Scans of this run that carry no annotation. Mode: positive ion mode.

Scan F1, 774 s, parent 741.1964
  149.0447, Intensität 249
  167.0547, Intensität 220
  184.0725, Intensität 807
  225.0465, Intensität 256
  239.0952, Intensität 171
  281.0525, Intensität 183
  299.0622, Intensität 999
  300.0621, Intensität 326
  326.9657, Intensität 144
  355.0690, Intensität 178
  359.0257, Intensität 186
  429.0878, Intensität 167
  503.1084, Intensität 195
  603.5342, Intensität 139

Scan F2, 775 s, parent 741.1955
  149.0437, Intensität 228
  167.0560, Intensität 190
  184.0733, Intensität 939
  225.0451, Intensität 132
  239.0981, Intensität 170
  281.0500, Intensität 208
  299.0614, Intensität 999
  300.0624, Intensität 169
  355.0693, Intensität 219
  359.0304, Intensität 154
  415.0375, Intensität 165
  429.0922, Intensität 160
  503.1023, Intensität 288
  603.5462, Intensität 126

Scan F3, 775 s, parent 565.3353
  120.0425, Intensität 47
  137.1261, Intensität 39
  184.0755, Intensität 51
  282.2781, Intensität 58
  283.2794, Intensität 76
  310.3109, Intensität 91
  311.3169, Intensität 67
  454.2112, Intensität 62
  547.5140, Intensität 37
  549.3557, Intensität 43
  562.4770, Intensität 127
  563.3159, Intensität 36
  563.4899, Intensität 44
  565.3364, Intensität 999

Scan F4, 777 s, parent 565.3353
  145.1062, Intensität 47
  160.1189, Intensität 34
  173.1350, Intensität 35
  184.0795, Intensität 39
  212.1431, Intensität 35
  215.1440, Intensität 42
  282.2765, Intensität 48
  283.2829, Intensität 61
  299.3047, Intensität 40
  310.3097, Intensität 115
  320.2334, Intensität 39
  562.4928, Intensität 268
  563.5097, Intensität 47
  565.3353, Intensität 999

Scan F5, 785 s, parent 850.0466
  164.9593, Intensität 48
  184.0738, Intensität 361
  259.9502, Intensität 63
  373.0890, Intensität 56
  543.9560, Intensität 83
  563.9655, Intensität 50
  635.9639, Intensität 72
  675.9812, Intensität 83
  695.9910, Intensität 56
  807.9988, Intensität 999
  809.0021, Intensität 373
  810.0128, Intensität 49
  834.5870, Intensität 48
  850.0526, Intensität 147

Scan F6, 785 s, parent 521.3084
  123.0407, Intensität 34
  170.0544, Intensität 25
  209.9170, Intensität 29
  231.2235, Intensität 27
  235.0927, Intensität 27
  243.1127, Intensität 27
  281.0510, Intensität 33
  295.1219, Intensität 26
  335.3192, Intensität 29
  360.8537, Intensität 28
  407.3769, Intensität 27
  449.2153, Intensität 27
  476.8785, Intensität 25
  521.3098, Intensität 999

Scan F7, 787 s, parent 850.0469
  184.0727, Intensität 190
  185.0788, Intensität 32
  245.9374, Intensität 84
  246.9166, Intensität 35
  299.9229, Intensität 31
  319.9284, Intensität 45
  431.9484, Intensität 33
  563.9725, Intensität 30
  675.9777, Intensität 59
  808.0044, Intensität 999
  809.0042, Intensität 180
  809.9976, Intensität 54
  834.6078, Intensität 30
  850.0444, Intensität 205

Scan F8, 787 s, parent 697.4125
  101.0953, Intensität 60
  155.0378, Intensität 36
  173.0034, Intensität 42
  183.0611, Intensität 65
  184.0749, Intensität 341
  190.9026, Intensität 51
  254.1777, Intensität 37
  263.1597, Intensität 51
  272.0602, Intensität 35
  311.1479, Intensität 36
  340.2864, Intensität 39
  476.2824, Intensität 43
  557.5057, Intensität 55
  697.4150, Intensität 999

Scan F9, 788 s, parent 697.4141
  119.9581, Intensität 49
  123.0392, Intensität 47
  184.0739, Intensität 486
  189.1556, Intensität 49
  190.9033, Intensität 81
  211.0916, Intensität 66
  225.0451, Intensität 49
  354.1978, Intensität 64
  369.3792, Intensität 66
  373.8058, Intensität 63
  515.2103, Intensität 65
  631.8159, Intensität 59
  695.4114, Intensität 60
  697.4140, Intensität 999

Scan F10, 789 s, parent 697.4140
  123.0451, Intensität 33
  183.0652, Intensität 53
  184.0715, Intensität 138
  190.9070, Intensität 70
  194.1172, Intensität 41
  260.0953, Intensität 40
  313.2293, Intensität 38
  339.2964, Intensität 40
  393.1857, Intensität 33
  450.0686, Intensität 34
  461.4366, Intensität 42
  573.4393, Intensität 43
  614.0364, Intensität 37
  697.4142, Intensität 999

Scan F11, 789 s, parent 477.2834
  80.9496, Intensität 47
  83.0775, Intensität 44
  99.0468, Intensität 40
  188.9116, Intensität 78
  191.9034, Intensität 46
  363.1810, Intensität 112
  370.7822, Intensität 40
  421.2391, Intensität 61
  431.3518, Intensität 62
  446.3764, Intensität 47
  450.3172, Intensität 42
  475.2921, Intensität 42
  475.3392, Intensität 57
  477.2833, Intensität 999

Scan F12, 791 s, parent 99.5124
  75.9679, Intensität 38
  78.9969, Intensität 51
  88.0047, Intensität 759
  89.0025, Intensität 187
  93.0052, Intensität 37
  93.9973, Intensität 30
  97.0092, Intensität 999
  98.0068, Intensität 269

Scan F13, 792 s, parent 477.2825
  80.0229, Intensität 53
  83.0503, Intensität 61
  193.1317, Intensität 51
  211.0228, Intensität 72
  283.3069, Intensität 49
  307.1154, Intensität 152
  309.1237, Intensität 51
  337.2663, Intensität 61
  365.1525, Intensität 85
  420.2320, Intensität 53
  475.3223, Intensität 116
  475.3844, Intensität 76
  475.4376, Intensität 49
  477.2823, Intensität 999

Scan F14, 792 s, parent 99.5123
  79.0006, Intensität 163
  79.9981, Intensität 74
  83.9974, Intensität 112
  84.9949, Intensität 131
  88.0031, Intensität 335
  89.0043, Intensität 218
  97.0104, Intensität 999
  97.9995, Intensität 120

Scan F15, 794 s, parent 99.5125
  88.0049, Intensität 229
  89.0005, Intensität 80
  97.0097, Intensität 999
  98.0080, Intensität 643

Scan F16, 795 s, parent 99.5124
  78.9978, Intensität 214
  79.9955, Intensität 59
  83.9986, Intensität 65
  88.0037, Intensität 359
  93.0016, Intensität 53
  97.0094, Intensität 999
  98.0090, Intensität 170

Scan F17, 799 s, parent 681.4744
  119.0574, Intensität 61
  119.0850, Intensität 999
  120.0873, Intensität 89
  124.0731, Intensität 56
  131.0890, Intensität 80
  136.0827, Intensität 61
  199.1108, Intensität 59
  219.0974, Intensität 56
  238.1147, Intensität 62
  383.2984, Intensität 81
  454.0836, Intensität 61
  637.4593, Intensität 70
  679.4777, Intensität 92
  679.5698, Intensität 58

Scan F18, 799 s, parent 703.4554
  119.0840, Intensität 83
  125.1338, Intensität 50
  137.0613, Intensität 67
  184.0737, Intensität 721
  237.2151, Intensität 56
  273.2103, Intensität 64
  283.0207, Intensität 75
  318.1772, Intensität 55
  325.1715, Intensität 68
  579.9814, Intensität 78
  664.0942, Intensität 78
  701.3661, Intensität 102
  701.5524, Intensität 105
  703.4579, Intensität 999

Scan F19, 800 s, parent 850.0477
  175.9904, Intensität 32
  184.0731, Intensität 87
  227.9261, Intensität 26
  245.9362, Intensität 28
  246.9227, Intensität 25
  431.9505, Intensität 27
  543.9629, Intensität 41
  563.9626, Intensität 33
  655.9739, Intensität 39
  675.9771, Intensität 81
  693.9877, Intensität 25
  808.0020, Intensität 999
  809.0068, Intensität 125
  850.0420, Intensität 139

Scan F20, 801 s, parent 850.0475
  184.0744, Intensität 160
  227.9252, Intensität 72
  228.9073, Intensität 36
  243.9439, Intensität 29
  245.9355, Intensität 70
  299.9251, Intensität 41
  319.9307, Intensität 47
  563.9678, Intensität 43
  675.9880, Intensität 76
  808.0009, Intensität 999
  809.0027, Intensität 217
  809.9999, Intensität 28
  834.6050, Intensität 30
  850.0472, Intensität 140

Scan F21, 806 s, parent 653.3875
  119.0848, Intensität 31
  123.0213, Intensität 36
  208.9145, Intensität 36
  209.0767, Intensität 79
  227.0861, Intensität 52
  282.2866, Intensität 54
  323.1635, Intensität 34
  368.3226, Intensität 40
  369.3546, Intensität 42
  403.1644, Intensität 34
  650.3922, Intensität 53
  650.4337, Intensität 38
  651.4171, Intensität 39
  653.3869, Intensität 999

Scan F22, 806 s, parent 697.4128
  155.0324, Intensität 72
  184.0738, Intensität 77
  193.1588, Intensität 119
  221.1485, Intensität 85
  251.0484, Intensität 100
  307.1129, Intensität 64
  308.1067, Intensität 39
  359.1773, Intensität 47
  363.1688, Intensität 50
  398.2579, Intensität 46
  409.2286, Intensität 37
  447.2194, Intensität 38
  694.4730, Intensität 40
  697.4128, Intensität 999

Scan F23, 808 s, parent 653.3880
  99.0440, Intensität 47
  111.1142, Intensität 35
  155.0036, Intensität 29
  158.0602, Intensität 27
  183.1023, Intensität 25
  184.0645, Intensität 27
  224.0761, Intensität 29
  227.0893, Intensität 26
  264.0476, Intensität 30
  282.2767, Intensität 27
  323.1497, Intensität 29
  403.1786, Intensität 32
  619.4541, Intensität 25
  653.3851, Intensität 999

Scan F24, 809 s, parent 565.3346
  123.0424, Intensität 44
  139.1495, Intensität 45
  197.0747, Intensität 21
  282.2748, Intensität 105
  283.0298, Intensität 27
  309.3239, Intensität 51
  310.3080, Intensität 230
  311.3215, Intensität 25
  322.2842, Intensität 26
  327.3397, Intensität 35
  393.3340, Intensität 23
  434.3018, Intensität 22
  563.2762, Intensität 24
  565.3361, Intensität 999

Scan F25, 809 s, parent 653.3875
  95.0492, Intensität 21
  168.9555, Intensität 25
  181.0817, Intensität 22
  195.1026, Intensität 23
  207.1453, Intensität 25
  221.1522, Intensität 23
  227.1009, Intensität 21
  315.1405, Intensität 43
  353.8587, Intensität 24
  629.7096, Intensität 21
  632.6486, Intensität 27
  647.7795, Intensität 24
  651.3751, Intensität 24
  653.3889, Intensität 999

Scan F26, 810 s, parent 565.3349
  141.0958, Intensität 29
  221.1527, Intensität 26
  281.2981, Intensität 71
  282.2812, Intensität 139
  283.2711, Intensität 31
  299.3049, Intensität 57
  301.2787, Intensität 26
  309.3217, Intensität 50
  310.3118, Intensität 184
  311.3157, Intensität 29
  328.3573, Intensität 26
  379.1636, Intensität 30
  549.2724, Intensität 27
  565.3334, Intensität 999

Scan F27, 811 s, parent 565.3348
  240.8257, Intensität 23
  279.3049, Intensität 28
  281.2885, Intensität 28
  282.2793, Intensität 276
  283.2809, Intensität 114
  299.3040, Intensität 83
  309.3300, Intensität 54
  310.3109, Intensität 320
  311.3121, Intensität 126
  327.3344, Intensität 46
  363.1290, Intensität 23
  433.3416, Intensität 25
  547.5513, Intensität 34
  565.3364, Intensität 999

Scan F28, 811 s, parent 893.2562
  149.0450, Intensität 203
  167.0545, Intensität 169
  239.0925, Intensität 169
  267.0004, Intensität 157
  299.0643, Intensität 384
  300.0581, Intensität 173
  341.0175, Intensität 160
  355.0723, Intensität 999
  356.0667, Intensität 206
  357.0722, Intensität 198
  359.0326, Intensität 161
  371.1025, Intensität 450
  372.1045, Intensität 158
  445.1228, Intensität 375

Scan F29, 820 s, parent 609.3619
  99.1170, Intensität 29
  266.2842, Intensität 30
  327.0779, Intensität 77
  383.1454, Intensität 62
  439.2012, Intensität 83
  495.2697, Intensität 72
  496.2709, Intensität 57
  551.3267, Intensität 142
  565.5748, Intensität 26
  606.5981, Intensität 26
  606.6154, Intensität 30
  607.3906, Intensität 150
  607.6116, Intensität 32
  609.3624, Intensität 999

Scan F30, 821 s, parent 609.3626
  266.2843, Intensität 76
  310.3082, Intensität 41
  327.0787, Intensität 74
  383.1388, Intensität 49
  439.2036, Intensität 87
  440.2009, Intensität 26
  493.5021, Intensität 44
  495.2598, Intensität 85
  551.3297, Intensität 115
  552.3271, Intensität 55
  565.5715, Intensität 34
  606.6298, Intensität 53
  607.3927, Intensität 189
  609.3605, Intensität 999

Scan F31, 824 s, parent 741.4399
  86.0953, Intensität 61
  184.0739, Intensität 633
  216.0608, Intensität 61
  239.2393, Intensität 59
  299.0599, Intensität 50
  313.2723, Intensität 54
  331.9986, Intensität 66
  364.3227, Intensität 58
  403.1906, Intensität 58
  414.3032, Intensität 67
  599.4993, Intensität 243
  600.5005, Intensität 113
  724.6109, Intensität 59
  741.4420, Intensität 999

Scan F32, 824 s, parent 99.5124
  78.9986, Intensität 118
  82.0292, Intensität 26
  83.9974, Intensität 41
  88.0045, Intensität 392
  89.0009, Intensität 302
  92.9461, Intensität 42
  94.0003, Intensität 32
  97.0098, Intensität 999
  98.0070, Intensität 316

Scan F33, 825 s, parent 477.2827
  85.1032, Intensität 56
  90.0541, Intensität 40
  155.0203, Intensität 37
  221.1158, Intensität 42
  251.0506, Intensität 105
  307.1259, Intensität 44
  319.1026, Intensität 42
  338.9809, Intensität 41
  339.2854, Intensität 38
  363.1895, Intensität 93
  475.2550, Intensität 51
  475.3560, Intensität 40
  475.4227, Intensität 73
  477.2815, Intensität 999

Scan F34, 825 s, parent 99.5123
  78.9970, Intensität 46
  83.0477, Intensität 56
  83.9975, Intensität 44
  87.0045, Intensität 40
  88.0042, Intensität 846
  89.0025, Intensität 127
  97.0095, Intensität 999
  98.0070, Intensität 300

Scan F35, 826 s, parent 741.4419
  86.0561, Intensität 48
  161.0907, Intensität 44
  184.0747, Intensität 391
  237.1639, Intensität 42
  239.1002, Intensität 50
  299.0567, Intensität 98
  300.0725, Intensität 44
  313.2706, Intensität 82
  359.0194, Intensität 60
  367.2796, Intensität 76
  373.2025, Intensität 52
  599.5059, Intensität 205
  739.5374, Intensität 54
  741.4410, Intensität 999

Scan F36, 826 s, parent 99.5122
  78.9984, Intensität 193
  83.9970, Intensität 135
  88.0046, Intensität 623
  89.0016, Intensität 116
  93.0029, Intensität 60
  97.0099, Intensität 999
  98.0057, Intensität 209

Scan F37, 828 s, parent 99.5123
  78.9987, Intensität 287
  88.0047, Intensität 999
  89.0060, Intensität 172
  97.0086, Intensität 864
  98.0077, Intensität 779

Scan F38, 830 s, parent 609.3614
  121.1067, Intensität 24
  154.9946, Intensität 21
  170.0891, Intensität 23
  216.0571, Intensität 18
  243.1198, Intensität 28
  253.1065, Intensität 23
  266.2863, Intensität 48
  331.1734, Intensität 20
  340.3676, Intensität 19
  359.1645, Intensität 35
  540.9703, Intensität 18
  606.6349, Intensität 24
  607.6255, Intensität 21
  609.3602, Intensität 999

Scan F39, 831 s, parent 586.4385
  250.0631, Intensität 260
  306.1255, Intensität 646
  325.2143, Intensität 76
  362.1874, Intensität 176
  363.1987, Intensität 76
  418.2496, Intensität 500
  419.2582, Intensität 104
  474.3090, Intensität 636
  475.3200, Intensität 105
  476.3210, Intensität 108
  530.3703, Intensität 356
  531.3806, Intensität 302
  584.4328, Intensität 113
  586.4434, Intensität 999

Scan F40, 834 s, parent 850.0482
  167.9396, Intensität 53
  184.0736, Intensität 158
  210.9218, Intensität 53
  247.9316, Intensität 54
  319.9354, Intensität 50
  320.9140, Intensität 45
  348.9796, Intensität 56
  563.9649, Intensität 58
  655.9713, Intensität 58
  675.9803, Intensität 160
  807.9991, Intensität 999
  809.0099, Intensität 283
  810.0157, Intensität 49
  850.0544, Intensität 136

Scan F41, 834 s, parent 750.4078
  184.0725, Intensität 361
  331.1400, Intensität 81
  385.2711, Intensität 129
  487.1826, Intensität 74
  607.5104, Intensität 71
  693.3495, Intensität 209
  694.3469, Intensität 61
  695.3518, Intensität 110
  709.3784, Intensität 999
  710.3883, Intensität 287
  711.3801, Intensität 471
  712.3846, Intensität 276
  746.6031, Intensität 71
  747.6241, Intensität 60

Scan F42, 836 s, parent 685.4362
  82.9156, Intensität 315
  111.1148, Intensität 299
  133.0609, Intensität 299
  137.0572, Intensität 322
  165.0871, Intensität 464
  169.0921, Intensität 338
  177.0886, Intensität 299
  184.0724, Intensität 999
  189.1589, Intensität 378
  293.1728, Intensität 401
  369.3748, Intensität 456
  427.2344, Intensität 433
  567.2733, Intensität 330
  682.7194, Intensität 354

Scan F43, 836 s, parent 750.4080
  184.0730, Intensität 245
  364.2623, Intensität 81
  385.2720, Intensität 144
  387.2128, Intensität 65
  487.1825, Intensität 87
  489.1736, Intensität 55
  693.3468, Intensität 104
  694.3317, Intensität 40
  695.3441, Intensität 112
  709.3810, Intensität 999
  710.3830, Intensität 483
  711.3823, Intensität 575
  712.3828, Intensität 209
  746.5917, Intensität 53

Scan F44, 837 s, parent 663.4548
  135.1180, Intensität 203
  251.0486, Intensität 210
  309.1021, Intensität 193
  327.0382, Intensität 179
  327.0730, Intensität 379
  383.1452, Intensität 985
  384.1347, Intensität 189
  439.2016, Intensität 880
  495.2656, Intensität 635
  496.2649, Intensität 196
  551.3326, Intensität 305
  607.3992, Intensität 235
  608.3998, Intensität 263
  663.4591, Intensität 999

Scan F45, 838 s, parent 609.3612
  98.0580, Intensität 16
  123.0386, Intensität 17
  155.0708, Intensität 18
  239.1036, Intensität 17
  254.1455, Intensität 18
  271.1141, Intensität 29
  316.0461, Intensität 17
  321.1187, Intensität 17
  361.1786, Intensität 19
  377.1756, Intensität 18
  478.3768, Intensität 22
  567.3694, Intensität 18
  606.6364, Intensität 20
  609.3600, Intensität 999

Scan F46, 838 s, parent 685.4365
  81.0693, Intensität 298
  110.1061, Intensität 245
  153.0032, Intensität 520
  168.0331, Intensität 339
  184.0746, Intensität 999
  199.0417, Intensität 275
  300.0604, Intensität 333
  319.2233, Intensität 269
  329.2564, Intensität 222
  369.3568, Intensität 625
  382.1385, Intensität 286
  461.7958, Intensität 222
  619.9603, Intensität 239
  683.3334, Intensität 333

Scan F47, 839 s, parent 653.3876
  94.0345, Intensität 21
  141.0545, Intensität 19
  175.1505, Intensität 22
  184.0700, Intensität 38
  193.0878, Intensität 29
  233.1859, Intensität 23
  287.2654, Intensität 21
  303.1593, Intensität 24
  315.1776, Intensität 26
  607.3871, Intensität 19
  619.5879, Intensität 23
  650.4523, Intensität 24
  651.3763, Intensität 30
  653.3896, Intensität 999

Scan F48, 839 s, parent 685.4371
  101.0591, Intensität 66
  123.0873, Intensität 78
  175.0030, Intensität 59
  184.0745, Intensität 151
  226.2089, Intensität 66
  242.0475, Intensität 59
  369.3478, Intensität 124
  370.3584, Intensität 66
  383.2077, Intensität 71
  499.1888, Intensität 63
  565.4778, Intensität 70
  597.9549, Intensität 100
  683.3715, Intensität 70
  685.4328, Intensität 999

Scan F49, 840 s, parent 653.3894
  134.9734, Intensität 31
  190.9094, Intensität 31
  197.1221, Intensität 28
  207.0334, Intensität 27
  251.0687, Intensität 26
  271.1547, Intensität 35
  279.1230, Intensität 26
  347.1871, Intensität 34
  419.1856, Intensität 27
  535.2830, Intensität 31
  631.6210, Intensität 29
  647.7861, Intensität 32
  651.5797, Intensität 40
  653.3874, Intensität 999

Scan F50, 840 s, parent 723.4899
  125.0004, Intensität 248
  184.0708, Intensität 489
  327.0777, Intensität 580
  383.1394, Intensität 512
  384.1438, Intensität 206
  439.2083, Intensität 281
  495.2633, Intensität 766
  551.3320, Intensität 402
  607.3975, Intensität 225
  663.4547, Intensität 799
  664.4601, Intensität 601
  685.4368, Intensität 999
  686.4271, Intensität 258
  686.4576, Intensität 198

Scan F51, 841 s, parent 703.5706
  124.9997, Intensität 107
  184.0742, Intensität 999
  190.9005, Intensität 103
  193.0127, Intensität 61
  213.9818, Intensität 56
  221.0944, Intensität 66
  311.8826, Intensität 60
  333.1780, Intensität 68
  376.0560, Intensität 57
  579.9799, Intensität 83
  625.8978, Intensität 68
  700.4199, Intensität 71
  701.5685, Intensität 66
  703.5794, Intensität 187

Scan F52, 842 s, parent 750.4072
  184.0737, Intensität 220
  219.0948, Intensität 48
  299.0202, Intensität 39
  331.1490, Intensität 55
  364.2662, Intensität 39
  385.2688, Intensität 39
  471.1410, Intensität 41
  693.3457, Intensität 135
  694.3495, Intensität 129
  696.3554, Intensität 51
  709.3799, Intensität 999
  710.3840, Intensität 487
  711.3811, Intensität 522
  712.3881, Intensität 192

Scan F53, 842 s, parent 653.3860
  121.0605, Intensität 17
  137.0600, Intensität 22
  141.0923, Intensität 17
  191.9106, Intensität 17
  225.1068, Intensität 17
  271.1475, Intensität 20
  315.1835, Intensität 39
  328.1562, Intensität 24
  385.1904, Intensität 17
  419.2029, Intensität 33
  477.3342, Intensität 18
  607.3776, Intensität 21
  635.5575, Intensität 18
  653.3887, Intensität 999

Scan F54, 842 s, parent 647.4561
  137.1318, Intensität 81
  147.1158, Intensität 172
  161.1340, Intensität 93
  235.0425, Intensität 140
  291.1113, Intensität 138
  385.1879, Intensität 99
  441.2944, Intensität 118
  442.2954, Intensität 85
  481.7365, Intensität 83
  502.3381, Intensität 101
  592.3909, Intensität 116
  644.4883, Intensität 83
  645.4868, Intensität 132
  647.4547, Intensität 999

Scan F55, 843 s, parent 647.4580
  123.0788, Intensität 120
  137.0975, Intensität 112
  151.0696, Intensität 107
  163.0761, Intensität 125
  165.0882, Intensität 142
  177.1019, Intensität 139
  235.0507, Intensität 331
  264.2785, Intensität 166
  277.1989, Intensität 112
  388.7659, Intensität 110
  564.0533, Intensität 112
  603.4388, Intensität 128
  634.1808, Intensität 134
  647.4560, Intensität 999

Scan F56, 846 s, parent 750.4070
  184.0750, Intensität 267
  331.1443, Intensität 107
  385.2820, Intensität 68
  472.1473, Intensität 64
  487.1847, Intensität 55
  693.3567, Intensität 142
  694.3518, Intensität 62
  695.3582, Intensität 112
  709.3806, Intensität 999
  710.3818, Intensität 379
  711.3837, Intensität 346
  712.3774, Intensität 136
  746.6097, Intensität 71
  747.6153, Intensität 60

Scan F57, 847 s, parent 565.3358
  151.1466, Intensität 43
  179.0436, Intensität 23
  184.0670, Intensität 26
  281.2954, Intensität 27
  282.2794, Intensität 151
  283.2858, Intensität 71
  284.2969, Intensität 22
  299.3010, Intensität 63
  309.3269, Intensität 26
  310.3083, Intensität 88
  311.3091, Intensität 47
  327.3397, Intensität 28
  404.2294, Intensität 23
  565.3371, Intensität 999

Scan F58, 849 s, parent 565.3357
  150.1252, Intensität 19
  157.0898, Intensität 28
  174.9897, Intensität 20
  191.0698, Intensität 19
  194.1358, Intensität 19
  281.2964, Intensität 36
  282.2785, Intensität 111
  283.3085, Intensität 19
  299.3057, Intensität 26
  310.3100, Intensität 126
  311.3115, Intensität 62
  330.8390, Intensität 19
  331.1429, Intensität 19
  565.3354, Intensität 999

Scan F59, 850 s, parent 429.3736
  162.0738, Intensität 105
  163.1093, Intensität 172
  165.0920, Intensität 233
  166.0966, Intensität 120
  177.0925, Intensität 99
  184.0703, Intensität 99
  185.0104, Intensität 95
  191.1064, Intensität 254
  205.1260, Intensität 194
  247.1321, Intensität 105
  416.2863, Intensität 90
  427.2278, Intensität 99
  427.3030, Intensität 345
  429.3701, Intensität 999

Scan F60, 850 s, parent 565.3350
  170.0930, Intensität 21
  256.1730, Intensität 19
  281.2898, Intensität 25
  282.2793, Intensität 139
  283.2875, Intensität 42
  299.3053, Intensität 46
  309.3463, Intensität 20
  310.3120, Intensität 132
  311.3131, Intensität 41
  312.3085, Intensität 30
  400.1920, Intensität 18
  404.4841, Intensität 18
  457.2850, Intensität 19
  565.3358, Intensität 999

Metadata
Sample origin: Homo sapiens
MS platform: maXis 4G
Preparation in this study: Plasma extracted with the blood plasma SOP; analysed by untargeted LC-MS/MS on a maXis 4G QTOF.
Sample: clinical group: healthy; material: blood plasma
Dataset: Nobel twin study blood plasma
